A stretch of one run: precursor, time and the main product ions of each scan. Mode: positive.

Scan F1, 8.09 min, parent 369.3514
m/z (Th)	Abund
59.0501	21
81.0709	49
119.0835	118
123.1138	60
133.0983	187
135.1136	31
147.1151	241
149.0225	799
152.0607	33
161.1334	69
171.0344	141
173.0493	107
177.0037	144
177.0445	72
195.0180	655
195.0542	302
219.0585	942
219.0879	120
229.2119	82
243.2124	84
279.0983	999
369.3552	779

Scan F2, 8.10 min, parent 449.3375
m/z (Th)	Abund
59.0626	999
149.0235	616
163.1120	32
167.0315	81
279.0911	83
279.1595	125
369.3526	48
391.2821	282
391.3138	74
411.3604	126
429.3510	26
429.3741	493
429.4107	52
436.3381	434
436.3558	104
449.3357	512

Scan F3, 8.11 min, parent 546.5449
m/z (Th)	Abund
89.0622	64
133.0901	26
149.0231	31
151.0958	400
151.1176	17
279.1578	30
347.3151	8
391.2845	45
419.3336	19
429.3705	106
436.1933	19
436.3186	28
436.3460	159
449.2910	58
449.3417	314
529.3771	10
529.4225	31
546.5449	999

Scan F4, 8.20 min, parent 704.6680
m/z (Th)	Abund
59.0611	25
184.0719	32
576.5336	37
628.6048	52
668.5930	999
704.6643	101

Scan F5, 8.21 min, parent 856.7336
m/z (Th)	Abund
184.0741	32
649.5168	166
652.6562	26
667.6021	41
670.6642	45
673.5195	36
773.5078	175
780.6724	53
797.5068	43
808.6034	197
832.5839	999
832.6683	210
856.7344	419

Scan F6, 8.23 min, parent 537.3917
m/z (Th)	Abund
149.0528	11
149.0616	87
163.1125	30
167.0689	58
413.2665	47
419.3524	167
475.4134	141
478.3907	122
531.3979	32
531.4655	11
531.4834	32
537.3930	999

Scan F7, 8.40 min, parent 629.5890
m/z (Th)	Abund
127.1115	33
147.0432	50
165.0540	72
203.1063	41
221.1169	90
259.1689	118
327.2539	259
328.2565	243
355.2849	138
356.2886	179
413.2672	32
439.3777	104
440.3824	237
467.4093	287
468.4131	999
473.4008	60
529.4629	348

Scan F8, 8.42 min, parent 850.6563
m/z (Th)	Abund
184.0732	79
654.6150	245
696.6361	23
778.6096	390
837.6824	999
850.6617	943

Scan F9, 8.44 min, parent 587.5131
m/z (Th)	Abund
59.0625	444
165.0554	63
203.1084	26
221.1181	53
259.1689	97
277.1843	28
419.2383	70
473.4015	121
475.3391	30
529.4612	999
546.4568	53
546.4850	56
574.3936	27
574.5155	455
574.5711	33
587.5168	548

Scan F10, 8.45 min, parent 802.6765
m/z (Th)	Abund
184.0729	234
185.0747	8
264.2685	21
614.6213	11
794.6117	26
794.6848	182
800.0970	7
802.6713	999

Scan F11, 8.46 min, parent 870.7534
m/z (Th)	Abund
59.0632	23
184.0726	70
264.2689	287
282.2816	32
602.6269	26
614.6259	140
616.6393	41
632.6340	421
650.6426	49
671.6255	81
794.6851	999
811.5678	22
812.6125	590
812.6934	217
870.7499	540

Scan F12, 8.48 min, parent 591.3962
m/z (Th)	Abund
147.1137	9
201.2467	9
291.1109	13
347.1737	23
362.3405	9
385.2256	18
449.3400	143
449.3866	10
449.4599	7
533.3470	11
589.5090	7
591.3972	999

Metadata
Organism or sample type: Mus musculus
This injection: time: 10 months; material: plasma; treatment: maternal Western diet plus BPA
Study: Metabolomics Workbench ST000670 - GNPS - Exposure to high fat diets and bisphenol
